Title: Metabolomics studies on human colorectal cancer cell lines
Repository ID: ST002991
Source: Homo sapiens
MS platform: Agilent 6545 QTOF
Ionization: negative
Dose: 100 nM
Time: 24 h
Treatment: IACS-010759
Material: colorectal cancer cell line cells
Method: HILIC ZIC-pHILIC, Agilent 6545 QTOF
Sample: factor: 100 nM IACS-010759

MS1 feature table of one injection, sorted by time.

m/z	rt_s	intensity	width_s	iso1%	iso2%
609.504	198	3.0e3	18	-	-
840.542	198	2.9e3	64	-	-
647.456	198	2.5e3	5	-	-
283.204	198	2.1e3	7	-	-
282.270	199	7.2e3	28	-	-
721.499	199	6.8e3	42	-	-
868.562	199	6.7e3	42	-	-
195.005	199	4.8e3	80	-	-
620.596	199	4.7e3	30	-	-
618.580	199	3.6e3	22	-	-
754.554	199	3.2e3	28	-	-
660.626	199	2.8e3	23	-	-
327.185	199	2.6e3	15	-	-
699.502	200	9.6e3	37	-	-
671.464	200	7.2e3	41	-	-
718.526	200	5.8e3	48	-	-
419.253	200	5.7e3	45	-	-
702.528	200	4.3e3	39	-	-
878.593	200	4.3e3	40	62	-
769.550	200	3.6e3	37	-	-
339.325	200	3.6e3	37	-	-
599.502	200	3.5e3	43	-	-
828.572	200	3.5e3	62	-	-
734.500	200	3.3e3	41	-	-
741.522	200	3.3e3	22	-	-
756.562	200	3.3e3	42	-	-
632.594	200	3.1e3	26	-	-
713.490	200	2.5e3	9	-	-
881.601	200	2.2e3	13	-	-
844.572	201	9.6e3	45	-	-
854.588	201	5.7e3	39	-	-
852.573	201	5.5e3	42	-	-
433.138	201	5.1e3	28	-	-
824.658	201	4.7e3	35	-	-
674.634	201	4.2e3	27	-	-
755.565	201	4.0e3	28	-	-
685.512	201	3.4e3	18	-	-
534.559	201	3.3e3	28	-	-
894.583	201	2.9e3	49	-	-
508.472	201	2.7e3	24	-	-
841.528	201	2.5e3	7	-	-
690.618	201	2.1e3	9	-	-
611.521	201	2.0e3	17	-	-
741.582	201	8.9e3	25	-	-
713.551	201	7.1e3	24	-	-
562.501	201	6.8e3	26	-	-
753.549	201	6.5e3	41	-	-
591.581	201	5.6e3	27	48	-
495.245	201	5.0e3	32	53	-
770.564	201	3.6e3	37	-	-
591.373	201	2.5e3	9	-	-
380.998	201	2.4e3	17	-	-
626.544	201	2.4e3	13	-	-
659.507	202	8.8e3	26	47	-
329.247	202	8.2e3	22	-	-
180.989	202	8.2e3	101	-	-
672.611	202	7.0e3	23	52	-
808.589	202	6.8e3	27	-	-
672.487	202	6.6e3	36	-	-
254.220	202	6.5e3	26	-	-
535.546	202	6.3e3	28	-	-
830.588	202	5.8e3	54	61	-
874.611	202	5.7e3	49	58	-
698.545	202	5.6e3	40	-	-
725.521	202	5.4e3	37	-	-
823.576	202	5.1e3	49	-	-
254.240	202	3.8e3	27	-	-
758.563	202	3.4e3	38	68	-
361.281	202	3.3e3	23	-	-
620.623	202	3.1e3	10	-	-
808.653	202	3.0e3	16	-	-
632.626	202	2.9e3	24	-	-
433.162	202	2.8e3	18	-	-
657.485	202	2.5e3	27	-	-
564.551	203	7.4e3	23	26	-
284.266	203	7.0e3	39	-	-
329.268	203	5.2e3	22	-	-
689.494	203	4.4e3	53	-	-
634.611	203	3.3e3	22	-	-
709.606	203	3.2e3	39	-	-
856.602	203	3.2e3	45	65	-
674.491	203	3.2e3	46	-	-
534.487	203	3.1e3	24	-	-
118.016	203	3.0e3	46	-	-
183.012	203	2.7e3	20	-	-
637.499	203	2.6e3	7	-	-
112.985	203	2.5e3	11	-	-
269.246	203	2.4e3	11	-	-
825.661	203	2.4e3	18	-	-
621.599	203	2.4e3	17	-	-
313.236	203	2.3e3	5	-	-
467.301	203	2.3e3	20	-	-
829.573	203	2.3e3	17	-	-
480.968	203	2.0e3	37	-	-
194.988	203	9.0e3	85	-	-
698.506	203	7.3e3	43	-	-
740.517	203	4.7e3	26	-	-
687.531	203	3.3e3	32	-	-
740.554	203	3.3e3	26	-	-
697.481	203	3.0e3	24	-	-
591.611	203	3.0e3	26	-	-
362.260	203	2.8e3	22	-	-
671.609	203	2.1e3	14	-	-
784.582	203	2.0e3	11	-	-
631.471	203	2.0e3	20	-	-
738.504	204	7.3e3	52	-	-
694.957	204	5.1e3	110	-	-
645.448	204	4.7e3	46	46	-
826.673	204	3.5e3	47	-	-
855.591	204	3.3e3	43	-	-
309.278	204	3.1e3	20	-	-
817.542	204	2.9e3	11	-	-
250.975	204	2.6e3	10	-	-
826.556	204	2.4e3	24	-	-
285.221	204	2.4e3	15	-	-
530.488	204	2.2e3	16	-	-
326.188	205	8.1e3	32	-	-
297.170	205	6.4e3	27	-	-
279.231	205	5.5e3	26	-	-
729.554	205	3.9e3	40	-	-
624.154	205	3.4e3	34	-	-
645.598	205	3.2e3	19	-	-
690.502	205	2.8e3	49	-	-
509.286	205	2.4e3	23	-	-
675.638	205	2.1e3	16	-	-
752.544	205	8.0e3	54	-	-
60.994	205	5.8e3	43	-	-
303.252	205	5.1e3	11	-	-
655.446	205	4.3e3	12	-	-
650.638	205	3.8e3	26	-	-
845.605	205	3.2e3	8	-	-
736.506	205	2.9e3	14	-	-
739.562	205	2.9e3	28	-	-
357.297	205	2.6e3	12	-	-
809.593	205	2.3e3	11	-	-
411.344	205	2.0e3	7	-	-
305.246	206	5.5e3	22	-	-
875.670	206	3.0e3	49	-	-
130.992	207	8.7e3	56	-	-
312.172	207	8.2e3	29	-	-
328.234	207	7.4e3	30	-	-
361.259	207	6.4e3	43	-	-
739.505	207	4.7e3	43	-	-
730.542	207	4.4e3	36	51	-
326.207	207	3.8e3	28	-	-
871.578	207	2.9e3	5	-	-
644.985	207	2.7e3	11	-	-
1044.930	207	2.1e3	28	-	-
647.461	207	2.0e3	11	-	-
623.152	207	7.6e3	31	-	-
328.254	207	4.6e3	16	-	-
312.191	207	4.4e3	11	-	-
297.242	207	4.4e3	22	-	-
686.469	207	2.7e3	16	-	-
356.256	207	2.6e3	9	-	-
853.576	207	2.5e3	33	-	-
356.226	207	2.2e3	10	-	-
265.166	208	7.5e3	15	-	-
724.522	208	7.3e3	44	-	-
315.157	208	5.9e3	26	-	-
380.976	208	4.7e3	102	-	-
340.228	208	3.0e3	24	-	-
279.251	208	2.5e3	24	-	-
144.992	208	2.1e3	7	-	-
343.278	208	2.1e3	3	-	-
299.257	209	3.4e3	27	-	-
178.099	209	2.8e3	15	-	-
313.271	209	2.7e3	18	-	-
311.292	209	2.2e3	14	-	-
299.150	209	2.2e3	7	-	-
301.215	209	5.6e3	27	-	-
324.152	209	4.4e3	19	-	-
322.222	209	4.2e3	23	-	-
443.299	209	3.1e3	18	-	-
304.235	209	2.8e3	26	-	-
285.214	209	2.6e3	5	-	-
563.502	209	2.5e3	13	-	-
299.219	209	2.4e3	11	-	-
441.320	209	2.4e3	18	-	-
429.352	209	2.4e3	21	-	-
796.557	210	5.1e3	39	-	-
341.229	210	3.5e3	34	-	-
429.283	210	3.3e3	14	-	-
207.157	210	2.1e3	5	-	-
273.203	211	2.3e3	7	-	-
445.272	211	2.1e3	11	-	-
730.534	211	4.0e3	6	-	-
269.241	211	3.6e3	7	-	-
225.184	211	3.4e3	39	-	-
730.565	211	2.9e3	6	-	-
287.220	211	2.7e3	38	-	-
385.292	211	2.6e3	18	-	-
370.274	211	2.5e3	21	-	-
415.294	211	2.4e3	10	-	-
467.296	211	2.3e3	11	-	-
871.584	211	2.3e3	13	-	-
389.157	211	2.1e3	11	-	-
873.667	212	8.0e3	59	-	-
269.210	212	7.2e3	27	-	-
279.178	212	6.9e3	23	-	-
250.979	212	3.5e3	22	-	-
316.190	212	3.1e3	12	-	-
307.159	212	3.0e3	13	-	-
285.240	212	2.8e3	16	-	-
271.247	212	2.2e3	11	-	-
211.097	212	2.0e3	8	-	-
207.139	213	5.5e3	20	-	-
199.170	213	5.4e3	17	-	-
241.216	213	4.9e3	26	-	-
301.235	213	4.0e3	25	-	-
494.993	213	4.0e3	6	-	-
437.257	213	3.4e3	35	-	-
209.085	213	2.7e3	8	-	-
277.143	213	2.6e3	5	-	-
645.477	213	2.3e3	15	-	-
341.303	213	2.3e3	11	-	-
717.553	213	7.9e3	5	-	-
794.950	213	5.3e3	91	-	-
271.226	213	4.8e3	30	-	-
235.188	213	4.4e3	20	-	-
415.268	213	4.1e3	32	-	-
247.453	213	3.8e3	3	-	-
271.189	213	3.0e3	21	-	-
944.939	213	2.8e3	116	-	-
689.523	213	2.6e3	9	-	-
240.160	213	2.4e3	7	-	-
371.277	213	2.4e3	21	-	-
247.170	213	2.1e3	11	-	-
227.219	214	6.3e3	30	-	-
255.180	214	2.3e3	4	-	-
490.277	214	2.0e3	6	-	-
387.236	215	6.5e3	20	-	-
267.179	215	5.9e3	24	-	-
874.663	215	5.4e3	51	-	-
313.227	215	4.8e3	15	-	-
281.002	215	4.4e3	112	-	-
283.190	215	4.4e3	46	-	-
808.656	215	2.3e3	4	-	-
231.004	215	6.0e3	98	-	-
401.252	215	5.1e3	24	-	-
236.123	215	4.5e3	15	-	-
291.159	215	4.2e3	43	-	-
251.164	215	3.9e3	28	-	-
388.177	215	3.2e3	36	-	-
222.158	215	2.9e3	15	-	-
817.534	215	2.3e3	11	-	-
291.183	215	2.2e3	16	-	-
236.105	216	9.8e3	18	-	-
255.158	216	5.3e3	32	-	-
469.362	216	4.7e3	30	-	-
353.202	216	3.8e3	12	-	-
241.178	216	3.5e3	15	-	-
495.250	216	3.3e3	9	-	-
323.217	216	2.9e3	13	-	-
285.131	216	2.7e3	14	-	-
259.189	216	2.3e3	14	-	-
603.984	216	2.2e3	9	-	-
913.574	216	2.1e3	3	-	-
235.169	217	9.5e3	20	21	-
220.147	217	6.4e3	19	-	-
296.158	217	3.6e3	18	-	-
220.164	217	3.1e3	24	-	-
257.174	217	3.1e3	24	-	-
387.263	217	3.0e3	22	-	-
327.143	217	3.0e3	5	-	-
324.175	217	3.0e3	11	-	-
401.279	217	2.8e3	22	-	-
735.526	217	2.7e3	59	-	-
357.259	217	2.6e3	5	-	-
211.132	217	2.4e3	33	-	-
313.199	217	8.6e3	27	-	-
271.139	217	6.9e3	17	-	-
444.995	217	4.6e3	14	-	-
209.154	217	4.3e3	36	-	-
281.117	217	3.4e3	28	-	-
594.987	217	3.2e3	10	-	-
199.187	217	2.8e3	17	-	-
224.168	217	2.7e3	11	-	-
280.983	218	9.1e3	106	-	-
834.561	218	6.6e3	13	-	-
244.137	218	6.2e3	13	-	-
844.946	218	4.5e3	98	-	-
281.138	218	4.2e3	34	-	-
244.156	218	3.3e3	20	-	-
315.214	218	3.0e3	34	-	-
285.134	218	2.9e3	47	-	-
273.206	218	2.8e3	8	-	-
736.521	218	2.3e3	4	-	-
327.180	219	4.5e3	55	-	-
616.469	219	3.1e3	57	-	-
281.172	219	3.0e3	53	-	-
336.326	219	2.9e3	34	-	-
299.149	219	2.8e3	10	-	-
213.185	219	2.7e3	26	-	-
370.331	219	2.7e3	26	-	-
262.111	219	2.5e3	11	-	-
307.188	219	2.4e3	6	-	-
223.170	219	6.6e3	90	-	-
673.487	219	5.3e3	32	-	-
243.195	219	3.1e3	6	-	-
469.386	219	2.7e3	11	-	-
759.505	219	2.1e3	3	-	-
221.172	220	7.4e3	27	-	-
273.167	220	3.3e3	19	-	-
341.265	220	2.6e3	32	-	-
245.173	220	2.5e3	22	-	-
295.002	220	2.5e3	3	-	-
301.164	220	2.4e3	9	-	-
209.172	220	2.4e3	26	-	-
388.154	221	6.0e3	40	-	-
353.048	221	5.3e3	24	-	-
317.180	221	3.4e3	12	-	-
351.180	221	3.2e3	37	-	-
733.487	221	2.7e3	28	-	-
267.122	221	2.7e3	5	-	-
358.237	221	2.6e3	10	-	-
353.071	221	2.4e3	15	-	-
269.161	221	8.7e3	19	-	-
644.959	221	5.3e3	110	-	-
870.589	221	3.5e3	10	-	-
524.298	221	3.0e3	49	-	-
441.329	221	2.9e3	18	-	-
89.024	221	2.6e3	39	-	-
850.580	221	2.3e3	9	-	-
597.304	222	2.5e3	36	-	-
429.287	222	2.4e3	10	-	-
380.998	222	2.4e3	21	-	-
262.144	222	2.2e3	4	-	-
341.186	223	5.0e3	23	-	-
231.159	223	3.2e3	16	-	-
328.255	223	2.9e3	10	-	-
373.247	223	2.9e3	28	-	-
343.245	223	2.6e3	20	-	-
349.163	223	2.4e3	17	-	-
297.161	224	6.7e3	8	-	-
373.221	224	5.0e3	28	-	-
337.200	224	5.0e3	49	-	-
473.424	224	3.7e3	7	-	-
418.098	224	3.5e3	8	-	-
229.143	224	2.9e3	39	-	-
337.226	224	2.5e3	22	-	-
335.210	224	2.3e3	8	-	-
213.148	224	2.2e3	14	-	-
594.962	224	6.2e3	112	-	-
270.170	224	5.2e3	18	-	-
688.522	224	4.2e3	11	60	-
809.513	224	2.5e3	14	-	-
365.136	224	2.2e3	5	-	-
894.943	225	3.7e3	106	-	-
741.524	225	2.3e3	36	-	-
808.593	226	4.8e3	28	-	-
328.233	226	4.3e3	16	-	-
171.139	226	3.1e3	16	-	-
301.162	226	2.7e3	10	-	-
61.010	226	2.3e3	5	-	-
335.185	226	3.9e3	43	-	-
314.198	226	3.7e3	24	-	-
267.101	226	2.6e3	26	-	-
718.561	226	2.4e3	7	-	-
329.117	226	2.1e3	5	-	-
193.116	227	8.1e3	14	-	-
329.192	227	5.9e3	35	-	-
253.163	227	4.6e3	20	-	-
255.123	227	4.5e3	52	-	-
353.203	227	3.1e3	24	-	-
563.579	227	2.9e3	14	-	-
183.138	227	2.3e3	11	-	-
299.257	227	2.3e3	10	-	-
359.206	228	5.2e3	28	-	-
217.144	228	3.8e3	45	-	-
271.150	228	3.8e3	4	-	-
359.234	228	2.7e3	15	-	-
733.497	228	2.4e3	4	-	-
417.251	228	2.0e3	4	-	-
271.228	228	2.5e3	5	-	-
255.180	228	2.2e3	5	-	-
270.207	229	6.6e3	19	-	-
469.365	229	3.5e3	20	-	-
870.591	229	2.9e3	20	-	-
343.210	229	2.7e3	18	-	-
187.133	229	2.5e3	11	-	-
522.282	229	2.4e3	30	-	-
317.186	229	2.4e3	7	-	-
259.154	229	2.2e3	28	-	-
313.234	230	4.0e3	11	-	-
157.139	230	3.7e3	22	-	-
270.228	230	2.9e3	7	-	-
250.980	230	2.6e3	18	-	-
254.146	230	2.5e3	10	-	-
300.182	230	2.4e3	10	-	-
495.252	230	2.4e3	13	-	-
845.611	230	2.3e3	5	-	-
850.598	230	2.0e3	9	-	-
157.123	230	7.5e3	25	-	-
256.156	230	2.7e3	18	-	-
240.161	230	2.6e3	8	-	-
477.342	230	2.4e3	24	-	-
686.520	230	2.2e3	5	-	-
66.010	231	5.9e3	109	-	-
267.180	231	4.5e3	42	-	-
